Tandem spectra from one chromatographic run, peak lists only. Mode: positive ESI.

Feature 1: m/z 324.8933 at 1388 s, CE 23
# above 30% of base peak
55.336 57.724 62.587 71.815 73.579 91.175 102.363 126.068 130.455 162.266 216.162 256.906

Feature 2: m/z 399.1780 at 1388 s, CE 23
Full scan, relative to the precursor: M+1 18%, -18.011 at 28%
# above 30% of base peak
399.178
# below 10%
154.182 169.880 279.064 305.117

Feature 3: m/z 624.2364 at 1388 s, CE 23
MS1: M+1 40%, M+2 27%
# above 30% of base peak
101.083 202.065 213.787 257.236 270.086 305.157 363.717 488.391

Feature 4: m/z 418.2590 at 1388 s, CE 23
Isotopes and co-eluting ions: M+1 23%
# above 30% of base peak
66.244 85.090 88.383 128.635 145.869 184.553

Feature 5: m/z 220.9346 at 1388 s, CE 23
# above 30% of base peak
90.977
# 10-30%
53.083 76.982

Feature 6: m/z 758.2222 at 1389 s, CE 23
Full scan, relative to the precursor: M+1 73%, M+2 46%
# above 30% of base peak
281.051 299.062 355.070 359.029 415.037 429.089 503.108
# 10-30%
149.045 167.056 221.085 239.095 341.019
# below 10%
225.043 295.104

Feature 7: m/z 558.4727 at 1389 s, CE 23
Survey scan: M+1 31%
# above 30% of base peak
82.926 112.056 169.080 177.018 200.872 266.089 276.320 342.747 447.451

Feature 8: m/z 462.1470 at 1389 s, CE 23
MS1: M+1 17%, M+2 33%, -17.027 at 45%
# above 30% of base peak
50.219 51.376 53.510 98.195 99.579 108.305 195.530 236.283

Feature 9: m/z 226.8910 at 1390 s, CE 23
# above 30% of base peak
93.991 109.065 124.869 148.880 172.032

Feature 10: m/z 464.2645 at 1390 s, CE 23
# above 30% of base peak
58.059 90.049 159.861 176.912 393.791

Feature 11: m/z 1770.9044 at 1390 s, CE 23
# above 30% of base peak
171.781 174.285 349.469 351.038 376.717 757.138 863.085 1073.105 1130.475 1654.171 1696.274

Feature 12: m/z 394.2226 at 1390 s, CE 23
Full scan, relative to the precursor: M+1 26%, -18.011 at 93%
# above 30% of base peak
62.018 88.978 145.844

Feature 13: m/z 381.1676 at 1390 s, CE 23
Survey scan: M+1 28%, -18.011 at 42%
# above 30% of base peak
381.167
# below 10%
51.034 134.105 226.779

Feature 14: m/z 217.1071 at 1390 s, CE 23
# above 30% of base peak
217.108
# 10-30%
93.129 169.091 184.945

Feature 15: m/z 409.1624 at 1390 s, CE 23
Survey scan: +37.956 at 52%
# above 30% of base peak
318.791 409.162
# 10-30%
55.007 97.106 100.045 212.919 213.165

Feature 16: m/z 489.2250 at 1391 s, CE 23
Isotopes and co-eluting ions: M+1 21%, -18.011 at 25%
# above 30% of base peak
489.225
# below 10%
88.959 217.782 273.173

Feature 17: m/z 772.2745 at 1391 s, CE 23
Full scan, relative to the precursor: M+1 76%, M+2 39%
# above 30% of base peak
128.160 158.801 251.744 502.743 687.526

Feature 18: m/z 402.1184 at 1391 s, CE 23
# above 30% of base peak
53.979 70.910 71.943 80.061 81.876 95.956 133.853 140.127 212.890 296.143

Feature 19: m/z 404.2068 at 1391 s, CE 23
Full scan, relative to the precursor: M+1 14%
# above 30% of base peak
107.872 205.778 306.367 370.916 376.712

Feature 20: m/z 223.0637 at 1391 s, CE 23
# above 30% of base peak
223.064
# 10-30%
60.947 110.143 110.874 164.014

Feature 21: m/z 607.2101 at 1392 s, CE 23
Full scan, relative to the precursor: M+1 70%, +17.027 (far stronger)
# above 30% of base peak
158.898 265.183 398.917 415.130 439.193

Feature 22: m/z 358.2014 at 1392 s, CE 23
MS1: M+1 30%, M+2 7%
# above 30% of base peak
169.120 181.808 358.204

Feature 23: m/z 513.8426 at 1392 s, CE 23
# above 30% of base peak
64.682 68.654 69.489 71.587 75.760 103.758 207.838 245.037

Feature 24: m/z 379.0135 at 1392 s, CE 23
# above 30% of base peak
58.258 62.517 87.959 96.417 113.408 148.727 209.899 220.439

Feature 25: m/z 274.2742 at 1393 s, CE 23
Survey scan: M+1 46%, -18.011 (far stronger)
# above 30% of base peak
274.274
# below 10%
85.877 172.070 198.830 263.742

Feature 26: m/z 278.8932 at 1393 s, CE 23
# above 30% of base peak
52.341 72.825 78.867 92.361 120.378 130.769 137.154

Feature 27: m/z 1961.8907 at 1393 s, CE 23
# above 30% of base peak
183.074 316.062 442.778 558.978 674.747

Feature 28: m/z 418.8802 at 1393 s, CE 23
# above 30% of base peak
52.720 59.033 59.173 74.871 80.554 82.358 89.176 119.210 142.098 216.521 228.504 417.022

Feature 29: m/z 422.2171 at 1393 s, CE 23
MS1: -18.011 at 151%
# above 30% of base peak
57.047 86.949 125.166 131.027 148.995 363.786

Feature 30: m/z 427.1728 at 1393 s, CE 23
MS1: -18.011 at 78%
# above 30% of base peak
427.172
# 10-30%
224.825 387.368 394.876

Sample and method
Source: Homo sapiens
Mass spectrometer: Thermo Orbitrap Exploris 240
Preparation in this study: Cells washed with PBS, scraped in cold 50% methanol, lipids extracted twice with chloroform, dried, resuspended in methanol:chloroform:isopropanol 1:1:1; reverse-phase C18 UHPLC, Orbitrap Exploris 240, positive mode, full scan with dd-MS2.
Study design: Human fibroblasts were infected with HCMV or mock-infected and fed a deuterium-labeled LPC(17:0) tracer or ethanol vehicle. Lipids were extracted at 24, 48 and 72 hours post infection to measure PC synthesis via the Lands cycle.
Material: cultured fibroblast cells
Time: 48 hours post infection
Treatment: mock infection
Strain: HFF-hTERT fibroblasts
Project: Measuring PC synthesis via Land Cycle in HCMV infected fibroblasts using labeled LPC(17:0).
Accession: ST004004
